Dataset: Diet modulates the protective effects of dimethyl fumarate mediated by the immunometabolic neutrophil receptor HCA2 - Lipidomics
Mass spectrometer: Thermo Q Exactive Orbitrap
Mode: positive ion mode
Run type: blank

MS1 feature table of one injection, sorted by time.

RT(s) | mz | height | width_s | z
2009 | 696.822 | 2.0e4 | 30 | -
2009 | 799.679 | 1.9e4 | 11 | -
2011 | 371.315 | 2.3e4 | 135 | -
2011 | 1104.744 | 2.3e4 | 10 | -
2011 | 510.923 | 2.2e4 | 8 | -
2011 | 795.849 | 2.0e4 | 20 | -
2011 | 690.879 | 1.8e4 | 13 | -
2013 | 743.865 | 2.7e4 | 21 | -
2013 | 604.554 | 2.5e4 | 35 | -
2013 | 884.824 | 2.4e4 | 10 | -
2013 | 545.869 | 2.1e4 | 11 | -
2013 | 628.375 | 2.0e4 | 85 | -
2015 | 829.855 | 2.5e4 | 30 | -
2015 | 675.878 | 2.4e4 | 16 | -
2015 | 422.882 | 2.3e4 | 84 | -
2015 | 682.807 | 2.3e4 | 32 | -
2015 | 705.694 | 2.1e4 | 14 | -
2015 | 340.157 | 2.1e4 | 14 | -
2015 | 1101.033 | 2.0e4 | 8 | -
2015 | 421.329 | 2.0e4 | 26 | -
2016 | 1141.799 | 3.3e4 | 665 | -
2016 | 558.905 | 3.0e4 | 702 | -
2016 | 915.827 | 2.8e4 | 43 | -
2016 | 764.809 | 2.2e4 | 9 | -
2016 | 448.916 | 2.2e4 | 7 | -
2016 | 1034.770 | 2.0e4 | 9 | -
2016 | 614.819 | 2.0e4 | 12 | -
2016 | 507.459 | 2.0e4 | 6 | -
2016 | 816.840 | 1.8e4 | 9 | -
2016 | 1396.752 | 1.7e4 | 12 | -
2017 | 962.831 | 3.2e4 | 167 | -
2017 | 907.832 | 2.4e4 | 73 | -
2017 | 897.070 | 2.2e4 | 52 | -
2019 | 883.056 | 3.2e4 | 693 | -
2019 | 772.849 | 2.3e4 | 14 | -
2019 | 935.861 | 2.2e4 | 8 | -
2019 | 472.902 | 2.1e4 | 12 | -
2019 | 722.504 | 2.0e4 | 16 | -
2019 | 632.652 | 1.9e4 | 34 | -
2019 | 659.875 | 1.6e4 | 12 | -
2020 | 607.509 | 2.5e4 | 93 | -
2021 | 509.957 | 2.7e4 | 28 | -
2021 | 557.807 | 2.5e4 | 69 | -
2021 | 510.923 | 2.5e4 | 21 | -
2021 | 833.870 | 2.0e4 | 11 | -
2023 | 1127.779 | 2.5e4 | 12 | -
2023 | 545.869 | 2.1e4 | 7 | -
2023 | 882.761 | 2.0e4 | 21 | -
2023 | 584.473 | 1.7e4 | 12 | -
2024 | 513.842 | 2.4e4 | 7 | -
2024 | 1071.835 | 2.3e4 | 17 | -
2024 | 399.346 | 1.9e4 | 8 | -
2025 | 1193.787 | 2.4e4 | 12 | -
2025 | 638.559 | 2.3e4 | 62 | -
2025 | 978.884 | 1.7e4 | 11 | -
2026 | 844.824 | 4.7e4 | 241 | -
2026 | 675.878 | 2.2e4 | 10 | -
2028 | 968.770 | 3.3e4 | 162 | -
2028 | 1019.029 | 2.8e4 | 63 | -
2028 | 1063.778 | 2.7e4 | 123 | -
2028 | 1043.805 | 2.5e4 | 11 | -
2028 | 806.840 | 2.5e4 | 23 | -
2028 | 734.757 | 2.4e4 | 28 | -
2028 | 774.797 | 2.4e4 | 67 | -
2028 | 462.503 | 2.4e4 | 22 | -
2028 | 1129.789 | 2.2e4 | 12 | -
2029 | 1104.743 | 3.1e4 | 12 | -
2029 | 828.893 | 2.0e4 | 37 | -
2029 | 385.178 | 1.9e4 | 35 | -
2029 | 853.725 | 1.8e4 | 10 | -
2029 | 483.459 | 1.7e4 | 12 | -
2032 | 896.880 | 2.4e4 | 40 | -
2033 | 508.866 | 2.7e4 | 19 | -
2033 | 713.884 | 2.4e4 | 5 | -
2033 | 651.667 | 2.4e4 | 28 | -
2033 | 323.988 | 2.3e4 | 5 | -
2033 | 482.406 | 1.8e4 | 7 | -
2035 | 607.609 | 2.1e4 | 13 | -
2036 | 954.754 | 2.4e4 | 55 | -
2036 | 486.918 | 1.8e4 | 19 | -
2037 | 706.660 | 3.5e4 | 673 | -
2037 | 747.887 | 2.4e4 | 12 | -
2037 | 523.517 | 2.0e4 | 23 | -
2037 | 394.347 | 1.8e4 | 12 | -
2038 | 734.690 | 2.7e4 | 367 | -
2038 | 966.829 | 2.5e4 | 24 | -
2038 | 983.815 | 2.1e4 | 19 | -
2038 | 833.869 | 1.9e4 | 23 | -
2038 | 1207.805 | 1.7e4 | 11 | -
2040 | 881.834 | 2.6e4 | 32 | -
2040 | 909.784 | 2.6e4 | 108 | -
2041 | 859.817 | 3.2e4 | 20 | -
2041 | 1342.782 | 2.4e4 | 65 | -
2041 | 827.709 | 2.2e4 | 19 | -
2041 | 873.837 | 1.9e4 | 13 | -
2041 | 1016.802 | 1.9e4 | 16 | -
2041 | 1101.033 | 1.9e4 | 12 | -
2041 | 774.921 | 1.8e4 | 8 | -
2043 | 886.849 | 2.6e4 | 37 | -
2043 | 504.885 | 2.1e4 | 23 | -
